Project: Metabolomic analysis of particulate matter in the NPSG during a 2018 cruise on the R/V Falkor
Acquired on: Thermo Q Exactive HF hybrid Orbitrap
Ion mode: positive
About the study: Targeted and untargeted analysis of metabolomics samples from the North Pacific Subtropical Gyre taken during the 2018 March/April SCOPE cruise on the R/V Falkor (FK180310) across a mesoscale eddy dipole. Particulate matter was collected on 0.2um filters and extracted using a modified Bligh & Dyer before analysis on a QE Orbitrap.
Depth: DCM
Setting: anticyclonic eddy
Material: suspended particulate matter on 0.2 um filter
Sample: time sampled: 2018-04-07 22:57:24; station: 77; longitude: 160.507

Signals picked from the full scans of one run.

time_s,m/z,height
761,153.033,9.3e4
761,90.092,9.0e4
761,138.066,5.6e4
761,139.087,4.7e4
761,153.102,4.7e4
761,354.939,4.5e4
764,244.191,5.0e4
764,378.249,4.2e4
765,151.148,5.3e4
766,145.934,4.2e4
766,327.180,4.2e4
766,397.972,4.2e4
766,143.070,4.1e4
767,140.107,4.8e4
767,140.015,3.9e4
768,227.289,3.9e4
769,338.217,5.6e4
769,330.191,5.0e4
769,83.050,4.7e4
769,139.087,4.1e4
769,141.014,3.9e4
770,118.035,8.0e4
770,170.089,7.4e4
770,160.097,4.8e4
770,231.123,4.5e4
770,144.052,4.1e4
770,173.117,4.0e4
771,418.243,5.3e4
771,169.046,5.2e4
771,125.020,3.8e4
772,360.238,5.4e4
772,179.143,5.0e4
772,275.149,4.5e4
772,496.917,4.4e4
772,172.116,4.2e4
772,137.132,4.0e4
773,224.037,5.6e4
773,223.096,5.2e4
774,262.165,1.9e5
774,99.081,1.2e5
774,167.013,1.1e5
774,215.164,9.0e4
774,152.036,7.7e4
774,346.222,7.4e4
774,167.143,6.1e4
774,285.030,5.9e4
774,101.108,5.9e4
774,273.133,5.7e4
774,138.055,5.0e4
774,143.154,4.7e4
774,271.190,4.6e4
774,143.030,4.5e4
774,227.212,4.5e4
774,140.079,3.9e4
775,282.970,6.7e4
775,394.243,6.2e4
775,278.211,4.8e4
775,300.180,4.4e4
775,127.112,4.2e4
776,269.035,9.7e4
776,369.050,8.7e4
776,304.212,4.9e4
776,286.165,4.5e4
776,113.096,4.3e4
777,348.967,2.3e5
777,124.084,1.3e5
777,195.102,1.2e5
777,253.143,1.0e5
777,327.993,1.0e5
777,165.127,6.5e4
777,315.180,6.3e4
777,335.189,5.0e4
777,119.069,5.0e4
777,149.060,4.6e4
777,473.958,1.0e5
777,95.049,9.7e4
777,299.149,5.8e4
777,313.164,5.1e4
778,239.128,1.1e5
778,340.944,7.3e4
778,325.201,5.7e4
778,251.128,5.6e4
778,137.060,5.4e4
778,192.138,4.8e4
779,130.159,1.2e5
779,151.075,8.7e4
779,391.284,6.0e4
780,182.045,7.9e4
780,228.131,5.7e4
780,245.138,5.5e4
781,255.123,1.0e5
781,244.191,5.5e4
781,295.190,4.9e4
782,379.938,1.1e5
782,198.040,8.5e4
782,167.071,6.8e4
782,311.185,6.7e4
782,281.920,5.7e4
782,263.081,5.5e4
782,290.269,5.1e4
783,161.096,6.9e4
783,462.929,5.4e4
783,278.968,5.3e4
783,223.096,4.5e4
784,222.008,2.4e5
784,463.925,7.0e4
784,227.289,5.1e4
784,424.895,4.7e4
785,585.874,6.7e4
785,310.310,4.7e4
786,261.005,1.4e5
786,226.107,6.0e4
787,261.997,1.2e5
787,95.546,7.5e4
787,320.988,7.2e4
787,828.880,6.8e4
787,354.925,6.6e4
787,231.994,5.5e4
787,628.886,4.9e4
788,336.001,1.8e5
788,625.840,1.4e5
788,134.027,1.3e5
788,267.159,1.1e5
788,596.996,9.8e4
788,97.040,5.1e4
788,699.907,2.7e5
788,122.547,2.3e5
788,364.013,1.8e5
788,577.973,1.2e5
788,678.887,1.1e5
788,464.877,1.1e5
788,497.866,1.1e5
788,335.964,1.1e5
788,535.507,1.1e5
788,690.970,1.0e5
788,626.888,8.7e4
788,374.932,8.4e4
788,404.987,7.2e4
788,482.903,6.4e4
788,570.833,5.3e4
788,98.097,4.8e4
789,511.895,2.8e5
789,700.860,2.3e5
789,249.020,2.0e5
789,368.905,2.0e5
789,609.863,2.0e5
789,598.893,1.9e5
789,650.500,1.9e5
789,826.885,1.8e5
789,345.989,1.7e5
789,395.950,1.6e5
789,814.901,1.6e5
789,551.873,1.5e5
789,702.855,1.4e5
789,295.988,1.2e5
789,683.830,1.2e5
789,611.860,1.0e5
789,798.823,1.0e5
789,585.862,9.7e4
789,409.931,9.7e4
789,711.991,9.7e4
789,278.012,9.6e4
789,579.871,9.4e4
789,449.900,8.7e4
789,512.843,8.0e4
789,685.827,7.6e4
789,462.979,6.8e4
789,816.949,5.5e4
789,760.450,5.4e4
789,627.837,5.2e4
790,103.051,2.4e5
790,232.991,2.2e5
790,294.938,1.8e5
790,880.488,1.6e5
790,875.445,6.6e4
790,337.998,5.6e4
790,826.984,5.3e4
790,235.938,5.3e4
790,147.117,4.8e4
791,510.846,2.0e5
791,250.026,1.8e5
791,134.025,1.3e5
791,815.853,1.2e5
791,568.836,1.1e5
791,370.902,5.5e4
792,421.902,2.5e5
792,483.898,2.2e5
792,310.952,1.8e5
792,450.895,1.8e5
792,713.888,1.6e5
792,651.499,9.5e4
792,584.813,8.1e4
792,280.958,7.8e4
792,163.112,7.2e4
792,321.984,5.3e4
793,698.910,2.2e5
793,584.913,2.1e5
793,563.893,1.1e5
793,237.149,8.7e4
793,767.490,7.4e4
793,438.912,7.3e4
793,294.991,7.1e4
793,462.929,6.7e4
793,817.947,5.7e4
794,252.964,2.6e5
794,161.970,2.4e5
794,82.538,1.8e5
794,135.032,1.6e5
794,817.850,9.0e4
794,587.860,6.8e4
794,183.034,5.7e4
795,111.039,2.4e5
795,213.099,1.2e5
795,220.024,1.0e5
795,512.879,7.1e4
795,283.283,6.9e4
795,205.001,6.8e4
795,680.883,5.8e4
795,332.207,5.8e4
795,254.962,5.4e4
795,229.107,4.9e4
795,186.160,4.9e4
796,296.972,2.6e5
796,461.928,1.7e5
796,409.969,1.1e5
796,247.025,1.0e5
796,279.961,9.1e4
796,716.835,6.7e4
796,334.972,6.2e4
796,177.091,4.5e4
797,171.149,2.0e5
797,535.895,1.3e5
797,498.862,8.5e4
797,699.808,8.4e4
797,251.916,6.5e4
797,239.164,5.7e4
797,91.030,5.6e4
797,246.028,1.4e5
797,177.948,9.7e4
797,196.097,5.8e4
798,436.879,1.3e5
798,381.971,7.8e4
798,346.222,5.0e4
798,209.153,4.4e4
799,73.532,1.7e5
799,341.196,7.2e4
799,258.134,6.2e4
800,263.036,8.2e4
800,199.133,5.7e4
800,191.107,5.7e4
800,131.070,5.2e4
801,167.071,7.0e4
801,610.863,6.6e4
801,159.017,6.2e4
801,263.994,5.8e4
801,108.081,4.8e4
802,228.131,5.3e4
803,89.071,2.7e5
803,367.971,2.3e5
803,482.966,2.2e5
803,712.953,1.9e5
803,597.959,1.6e5
803,241.003,1.5e5
803,179.010,1.4e5
803,235.950,1.4e5
803,109.076,1.2e5
803,115.557,7.5e4
803,365.958,6.9e4
803,473.958,6.6e4
803,214.144,5.4e4
803,320.989,5.2e4
803,138.055,5.2e4
803,225.207,5.0e4
804,183.138,6.3e4
804,177.091,5.9e4
805,143.154,5.6e4
806,251.985,1.1e5
806,123.092,6.9e4
806,266.007,6.2e4
806,137.060,5.1e4
807,223.133,8.2e4
807,325.201,5.2e4
808,167.154,9.2e4
809,126.066,2.6e5
809,111.056,2.1e5
809,122.071,2.1e5
809,70.066,1.5e5
809,472.878,1.2e5
809,398.910,1.1e5
809,397.914,6.4e4
809,242.139,5.7e4
810,139.123,2.7e5
810,269.175,7.7e4
811,98.985,2.8e5
811,116.071,2.7e5
811,130.967,2.7e5
811,213.149,2.7e5
811,322.946,2.6e5
811,172.133,2.3e5
811,138.055,2.3e5
811,150.113,2.3e5
811,299.258,2.3e5
811,101.108,2.0e5
811,130.159,2.0e5
811,167.107,1.9e5
811,102.128,1.8e5
811,195.138,1.8e5
811,105.954,1.7e5
811,177.055,1.7e5
811,281.920,1.6e5
811,128.071,1.6e5
811,95.061,1.6e5
811,229.143,1.5e5
811,75.100,1.5e5
811,106.087,1.5e5
811,119.086,1.4e5
811,90.092,1.4e5
811,118.123,1.4e5
811,225.112,1.4e5
811,223.097,1.4e5
811,114.055,1.4e5
811,156.102,1.4e5
811,585.875,1.3e5
811,132.965,1.2e5
811,166.086,1.2e5
811,105.070,1.2e5
811,209.117,1.2e5
811,110.060,1.2e5
811,198.149,1.2e5
811,97.040,1.1e5
811,172.097,1.1e5
811,195.088,1.1e5
811,186.112,1.1e5
811,135.117,1.0e5
811,96.045,1.0e5
811,133.101,9.8e4
811,95.049,9.2e4
811,211.096,9.1e4
811,174.113,9.0e4
811,163.075,9.0e4
811,313.143,9.0e4
811,136.076,8.8e4
811,197.154,8.8e4
811,209.154,8.1e4
811,130.050,8.0e4
811,177.127,7.6e4
811,312.909,7.5e4
811,241.107,7.4e4
811,199.133,6.9e4
811,196.097,6.8e4
811,239.164,6.7e4
811,165.127,6.2e4
812,140.107,4.6e4
813,153.127,4.4e4
814,263.081,1.3e5
814,385.935,1.0e5
814,123.092,6.2e4
814,196.133,6.1e4
814,253.180,4.9e4
814,177.091,4.8e4
815,283.154,9.8e4
815,96.081,9.7e4
815,251.128,6.3e4
815,182.045,6.2e4
815,178.123,5.3e4
815,295.190,4.9e4
816,404.987,7.3e4
816,316.212,6.6e4
816,266.006,6.6e4
816,625.840,5.0e4
817,95.049,7.3e4
819,104.082,1.1e5
819,349.969,8.0e4
819,161.096,6.7e4
819,195.088,6.0e4
819,311.185,5.7e4
819,214.144,5.4e4
819,108.081,5.2e4
819,332.170,4.6e4
819,363.960,2.1e5
819,115.123,1.3e5
819,386.931,1.2e5
819,280.263,1.1e5
819,264.031,8.6e4
819,350.964,7.9e4
819,131.082,6.0e4
819,205.001,5.8e4
819,273.133,5.7e4
819,297.170,5.5e4
820,112.076,2.3e5
820,225.148,5.9e4
820,212.212,5.7e4
820,219.978,4.9e4
820,360.201,4.7e4
820,231.123,4.1e4
821,260.988,8.4e4
821,141.139,4.1e4
822,95.050,8.8e4
822,113.071,6.4e4
822,207.102,5.1e4
